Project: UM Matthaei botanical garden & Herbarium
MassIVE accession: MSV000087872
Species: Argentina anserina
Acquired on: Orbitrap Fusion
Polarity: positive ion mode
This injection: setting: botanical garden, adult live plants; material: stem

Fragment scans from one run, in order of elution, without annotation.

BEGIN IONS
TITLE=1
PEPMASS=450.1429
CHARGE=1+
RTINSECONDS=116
68.0622 2
69.9922 2
76.9633 2
100.1125 4
136.0618 100
287.0546 5
288.0576 23
336.3387 2
450.1437 15
END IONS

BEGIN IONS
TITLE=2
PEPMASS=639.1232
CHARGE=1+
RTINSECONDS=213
219.0181 11
237.0060 6
255.0177 4
279.0172 6
321.0292 9
335.2927 8
335.3309 5
339.0386 100
357.0482 53
477.0698 27
END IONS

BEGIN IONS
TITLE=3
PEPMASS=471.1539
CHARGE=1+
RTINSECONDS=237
158.9964 10
305.1058 40
323.1161 46
335.2679 14
341.1266 12
365.1270 20
425.1480 100
425.2026 6
443.1596 7
471.1576 10
END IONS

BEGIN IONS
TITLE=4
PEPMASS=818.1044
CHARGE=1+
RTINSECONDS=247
82.9219 9
153.0183 25
277.0339 100
303.0131 88
335.2284 13
335.2714 26
414.4043 9
463.0536 13
673.4349 9
746.3380 12
END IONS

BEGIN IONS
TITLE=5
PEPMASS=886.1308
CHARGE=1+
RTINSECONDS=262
97.0289 4
115.0391 4
177.8871 4
291.0543 3
303.0131 100
335.2312 13
346.7555 3
435.0551 66
650.6730 4
746.2179 7
END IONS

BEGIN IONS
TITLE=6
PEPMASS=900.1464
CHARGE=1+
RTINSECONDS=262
85.0288 6
115.0391 4
129.0547 4
131.8716 3
232.0520 3
303.0134 100
320.8942 3
435.0028 5
435.0562 44
449.0714 11
END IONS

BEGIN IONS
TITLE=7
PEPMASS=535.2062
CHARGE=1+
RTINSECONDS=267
213.0796 9
239.0957 12
241.0731 10
253.0734 8
257.1063 23
291.1258 57
309.1368 100
327.1472 11
351.1472 23
471.1904 6
END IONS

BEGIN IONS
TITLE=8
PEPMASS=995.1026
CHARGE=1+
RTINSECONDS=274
303.0504 9
340.9991 7
359.0071 11
377.0175 95
395.0283 24
419.0269 11
475.0180 8
643.0388 95
661.0498 100
684.0630 8
END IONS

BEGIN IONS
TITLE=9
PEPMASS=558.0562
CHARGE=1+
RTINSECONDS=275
303.0497 16
359.0076 15
377.0178 100
395.0265 26
400.0324 7
401.0170 16
419.0272 29
447.0234 10
457.0082 7
475.0172 9
END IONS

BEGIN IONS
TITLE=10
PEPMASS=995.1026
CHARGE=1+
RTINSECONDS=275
340.9986 9
359.0074 11
377.0180 81
395.0275 22
401.0181 9
419.0272 7
475.0181 7
643.0391 90
661.0500 100
684.0646 8
END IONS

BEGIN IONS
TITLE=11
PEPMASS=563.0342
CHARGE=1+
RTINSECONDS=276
90.9909 6
329.1953 6
359.0094 17
377.0178 100
395.0280 29
401.0170 19
419.0280 37
429.0147 12
475.0206 8
END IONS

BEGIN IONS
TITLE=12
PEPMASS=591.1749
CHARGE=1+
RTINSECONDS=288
369.1016 5
387.1107 20
399.1111 29
405.1206 15
415.1063 12
417.1219 54
427.1071 10
435.1325 19
445.1169 100
485.1477 5
END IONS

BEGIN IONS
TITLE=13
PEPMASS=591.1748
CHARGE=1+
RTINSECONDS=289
369.0997 5
387.1111 19
399.1113 29
405.1210 13
415.1058 11
417.1222 46
427.1053 10
435.1334 14
445.1168 100
591.1769 7
END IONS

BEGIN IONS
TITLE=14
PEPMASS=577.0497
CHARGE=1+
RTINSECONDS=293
325.1053 14
360.8084 5
373.0231 18
391.0330 100
409.0418 28
415.0346 16
433.0441 31
443.0299 10
461.0368 8
489.0347 6
END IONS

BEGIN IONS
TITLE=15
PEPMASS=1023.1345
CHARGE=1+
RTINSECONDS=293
355.0143 8
373.0227 7
391.0332 83
409.0439 20
433.0446 11
469.0418 5
671.0697 82
689.0809 100
712.0975 8
730.3366 5
END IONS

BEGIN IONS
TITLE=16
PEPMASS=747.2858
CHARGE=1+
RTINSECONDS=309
82.9071 5
151.0381 9
159.1914 5
327.1230 19
335.2386 9
335.2760 10
339.1231 13
359.1482 100
371.1468 24
396.8448 5
END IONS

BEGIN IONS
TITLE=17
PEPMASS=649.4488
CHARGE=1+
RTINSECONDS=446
131.1066 5
177.0882 91
193.1195 36
207.0987 53
223.1299 100
253.1405 62
269.1719 9
283.1516 4
299.1820 9
369.2236 5
END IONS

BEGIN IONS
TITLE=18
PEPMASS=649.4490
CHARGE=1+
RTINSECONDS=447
131.1067 5
177.0882 90
193.1195 37
207.0987 51
223.1299 100
253.1404 61
269.1716 9
283.1501 5
299.1821 9
369.2250 4
END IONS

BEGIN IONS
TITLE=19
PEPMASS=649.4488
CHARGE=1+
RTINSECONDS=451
59.0499 4
131.1066 6
177.0882 100
193.1195 37
207.0987 58
223.1299 98
253.1404 60
269.1720 9
299.1828 7
369.2234 6
END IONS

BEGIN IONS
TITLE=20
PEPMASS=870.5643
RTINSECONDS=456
459.2161 3
519.2384 14
520.2460 9
531.2388 13
533.2549 5
548.2774 6
591.2603 11
592.2673 26
838.5387 4
870.5639 100
END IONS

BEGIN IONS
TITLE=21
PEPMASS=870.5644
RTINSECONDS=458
459.2170 3
492.2514 3
519.2385 13
520.2461 9
531.2386 12
533.2542 5
548.2776 6
591.2596 10
592.2670 24
870.5636 100
END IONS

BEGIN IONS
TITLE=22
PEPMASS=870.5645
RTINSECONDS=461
519.2387 13
520.2464 9
531.2386 13
533.2537 6
548.2776 7
591.2596 11
592.2670 26
593.2753 4
838.5394 3
870.5636 100
END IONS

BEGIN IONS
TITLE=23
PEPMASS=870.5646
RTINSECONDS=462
519.2385 12
520.2463 9
531.2387 12
533.2540 6
548.2780 6
591.2595 11
592.2670 25
593.2751 5
838.5369 3
870.5636 100
END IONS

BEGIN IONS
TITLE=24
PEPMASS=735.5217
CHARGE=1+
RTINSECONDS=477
59.0499 4
131.1068 6
177.0883 79
184.0732 8
193.1196 69
207.0989 21
223.1300 100
239.1613 5
253.1406 25
269.1718 17
END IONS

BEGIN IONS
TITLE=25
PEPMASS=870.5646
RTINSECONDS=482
459.2172 4
519.2385 13
520.2462 10
531.2387 13
533.2541 6
548.2783 7
591.2599 12
592.2671 26
838.5376 4
870.5638 100
END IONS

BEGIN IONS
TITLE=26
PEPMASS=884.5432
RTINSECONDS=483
533.2177 20
534.2246 9
545.2181 37
547.2336 10
562.2568 7
574.2198 5
605.2391 39
606.2458 30
852.5167 8
884.5432 100
END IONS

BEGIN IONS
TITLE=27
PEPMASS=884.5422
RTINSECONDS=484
533.2177 18
534.2242 9
545.2179 33
547.2334 10
562.2567 7
574.2201 5
605.2390 36
606.2457 29
852.5176 7
884.5432 100
END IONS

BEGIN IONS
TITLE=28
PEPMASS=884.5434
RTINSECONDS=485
533.2173 17
534.2249 9
545.2179 35
547.2336 10
562.2565 7
574.2198 5
605.2390 39
606.2457 30
852.5173 8
884.5432 100
END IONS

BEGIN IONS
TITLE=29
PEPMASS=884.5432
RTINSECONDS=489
533.2177 19
534.2248 9
545.2178 36
547.2336 11
562.2567 7
574.2197 5
605.2390 37
606.2457 29
852.5159 7
884.5430 100
END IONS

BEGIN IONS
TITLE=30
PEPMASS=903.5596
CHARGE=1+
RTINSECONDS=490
537.2489 38
538.2571 34
565.2424 50
591.2590 15
606.2442 17
607.2521 39
624.2529 32
625.2629 100
885.5499 21
903.5625 52
END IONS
